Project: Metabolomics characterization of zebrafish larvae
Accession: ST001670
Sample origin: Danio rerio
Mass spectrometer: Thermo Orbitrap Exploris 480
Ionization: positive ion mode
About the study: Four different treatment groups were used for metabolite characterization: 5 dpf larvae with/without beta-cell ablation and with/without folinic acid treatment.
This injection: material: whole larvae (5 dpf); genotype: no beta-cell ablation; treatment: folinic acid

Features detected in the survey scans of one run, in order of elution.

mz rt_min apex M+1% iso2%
234.145 8.36 1.6e5 11 -
401.106 8.36 1.3e5 18 -
204.134 8.37 2.8e5 9 -
129.102 8.41 2.1e5 8 -
275.172 8.41 1.1e5 - -
177.135 8.41 8.2e4 - -
85.076 8.45 6.8e5 - -
246.181 8.45 2.1e5 12 -
142.948 8.45 9.6e4 - -
176.164 8.48 1.9e5 8 -
134.117 8.48 1.5e5 - -
237.180 8.48 6.6e4 - -
276.167 8.50 5.3e5 13 -
74.060 8.51 2.1e5 - -
120.096 8.53 7.6e4 - -
242.208 8.56 3.6e5 - -
262.907 8.57 7.9e4 - -
114.066 8.58 6.1e5 - -
246.156 8.58 4.3e5 11 -
81.045 8.62 4.0e5 - -
164.128 8.62 3.6e5 7 -
248.161 8.63 2.4e5 12 -
262.151 8.64 2.5e5 9 -
178.059 8.64 2.2e5 - -
232.140 8.65 2.3e5 - -
87.092 8.68 2.4e5 5 -
289.162 8.68 1.5e5 - -
226.155 8.68 9.9e4 - -
128.118 8.68 9.8e4 - -
218.150 8.69 1.2e5 14 -
275.172 8.70 1.3e5 9 -
74.060 8.71 2.5e5 - -
101.071 8.73 2.4e5 5 -
161.114 8.73 1.9e5 - -
244.166 8.74 2.2e5 13 -
234.145 8.74 1.1e5 9 -
77.091 8.74 8.8e4 - -
137.125 8.75 2.3e5 - -
138.135 8.75 1.9e5 - -
120.105 8.75 8.2e4 - -
139.135 8.78 1.3e5 - -
100.076 8.79 2.5e5 5 -
117.102 8.80 6.0e5 5 -
261.156 8.81 1.0e5 - -
81.045 8.83 3.3e5 - -
114.066 8.85 5.6e5 - -
160.108 8.85 1.2e5 - -
85.076 8.86 6.6e5 - -
175.119 8.86 7.7e4 - -
81.045 8.89 3.4e5 - -
85.076 8.90 6.8e5 - -
104.107 8.91 6.9e5 - -
118.086 8.91 5.0e5 5 -
103.087 8.91 2.5e5 - -
130.098 8.91 2.3e5 6 -
104.992 8.91 1.9e5 - -
106.086 8.91 1.7e5 - -
72.081 8.91 1.4e5 - -
89.107 8.91 9.4e4 - -
194.118 8.94 9.2e4 - -
119.082 8.95 9.7e4 - -
186.995 8.96 6.8e4 - -
246.156 8.99 3.3e5 9 -
200.197 8.99 2.1e5 - -
218.150 8.99 1.8e5 11 -
72.081 8.99 1.6e5 - -
158.922 8.99 9.7e4 - -
190.013 8.99 6.4e4 - -
192.123 9.00 3.0e5 8 -
78.956 9.01 9.1e4 - -
122.925 9.02 6.5e5 - -
138.938 9.02 5.7e5 - -
196.878 9.02 1.3e5 - -
202.969 9.02 9.2e4 - -
160.901 9.04 5.5e5 - -
156.042 9.04 5.1e5 5 7
162.900 9.04 8.2e4 - -
194.033 9.05 1.5e5 - -
178.109 9.05 9.3e4 - -
348.785 9.05 8.0e4 - -
309.974 9.05 7.1e4 - -
176.894 9.06 1.4e5 - -
182.964 9.06 1.4e5 - -
274.852 9.06 9.0e4 - -
454.832 9.06 8.6e4 - -
250.808 9.06 8.4e4 - -
530.826 9.07 1.3e5 - -
81.045 9.08 4.8e5 - -
100.063 9.09 5.0e5 - -
140.082 9.09 1.7e5 - -
75.055 9.09 8.2e4 - -
696.773 9.11 6.6e5 - -
334.873 9.11 5.7e5 - -
794.748 9.11 5.4e5 40 50
276.868 9.11 5.2e5 - -
486.838 9.11 5.0e5 - -
568.784 9.11 4.9e5 - -
321.881 9.11 4.6e5 - -
278.943 9.11 4.5e5 - -
358.814 9.11 4.5e5 - -
862.715 9.11 4.2e5 - -
750.722 9.11 3.8e5 - -
498.859 9.11 3.8e5 - -
766.738 9.11 3.8e5 - -
596.836 9.11 3.2e5 - -
652.745 9.11 3.1e5 - -
214.850 9.11 2.9e5 - -
231.988 9.11 2.9e5 - -
408.806 9.11 2.9e5 - -
456.791 9.11 2.9e5 - -
332.928 9.11 2.8e5 - -
584.816 9.11 2.8e5 - -
224.898 9.11 2.7e5 - -
432.853 9.11 2.6e5 - -
612.847 9.11 2.6e5 - -
319.874 9.11 2.6e5 - -
688.775 9.11 2.2e5 - -
83.224 9.11 2.0e5 - -
599.797 9.11 2.0e5 - -
694.811 9.11 2.0e5 - -
570.780 9.11 1.9e5 - -
415.901 9.11 1.9e5 - -
707.789 9.11 1.8e5 - -
338.888 9.11 1.8e5 - -
866.713 9.11 1.7e5 - -
765.740 9.11 1.6e5 - -
392.907 9.11 1.6e5 - -
572.875 9.11 1.6e5 - -
446.762 9.11 1.5e5 - -
604.760 9.11 1.5e5 - -
687.789 9.11 1.5e5 - -
598.832 9.11 1.5e5 - -
474.898 9.11 1.5e5 - -
532.825 9.11 1.4e5 - -
850.697 9.11 1.3e5 - -
312.827 9.11 1.3e5 - -
282.980 9.11 1.2e5 - -
402.880 9.11 1.2e5 - -
294.930 9.11 1.2e5 - -
554.768 9.11 1.2e5 - -
736.706 9.11 1.1e5 - -
376.826 9.11 1.1e5 - -
808.805 9.11 1.0e5 - -
586.777 9.11 1.0e5 - -
294.880 9.11 9.6e4 - -
278.952 9.11 9.4e4 - -
501.820 9.11 9.2e4 - -
301.863 9.11 8.9e4 - -
138.920 9.11 8.5e4 - -
362.904 9.11 8.3e4 - -
83.724 9.11 7.9e4 - -
474.821 9.11 7.6e4 - -
515.836 9.12 6.6e5 - -
221.905 9.12 5.3e5 - -
400.882 9.12 3.3e5 - -
806.807 9.12 1.8e5 - -
768.735 9.12 1.6e5 - -
388.861 9.12 1.5e5 - -
114.066 9.13 6.6e5 - -
109.917 9.13 6.2e5 - -
206.886 9.13 5.7e5 - -
714.784 9.13 3.5e5 - -
695.780 9.13 2.5e5 - -
208.884 9.13 1.8e5 - -
318.854 9.13 1.8e5 - -
222.905 9.13 1.5e5 - -
780.737 9.13 1.4e5 - -
893.726 9.13 1.4e5 - -
894.724 9.13 1.3e5 - -
123.928 9.13 1.1e5 - -
782.734 9.13 1.0e5 - -
329.966 9.13 1.0e5 - -
702.737 9.13 9.6e4 - -
595.795 9.13 9.6e4 - -
239.917 9.13 9.4e4 - -
504.814 9.13 8.9e4 - -
138.944 9.14 2.9e5 - -
419.857 9.14 1.6e5 - -
77.927 9.14 1.1e5 - -
418.836 9.14 6.7e4 - -
729.804 9.15 1.3e5 - -
746.767 9.16 1.4e5 - -
647.793 9.16 7.6e4 - -
322.874 9.17 6.2e5 - -
121.923 9.17 4.1e5 - -
609.810 9.17 3.6e5 - -
139.942 9.17 2.7e5 - -
785.767 9.17 1.7e5 72 -
686.789 9.17 1.7e5 - -
730.798 9.17 1.7e5 - -
693.799 9.17 1.6e5 - -
96.925 9.17 1.6e5 - -
584.778 9.17 1.5e5 - -
834.755 9.17 1.4e5 - -
742.787 9.17 1.3e5 - -
80.534 9.17 1.3e5 - -
682.759 9.17 1.3e5 - -
278.866 9.17 1.2e5 - -
316.908 9.17 1.2e5 - -
842.755 9.17 1.1e5 - -
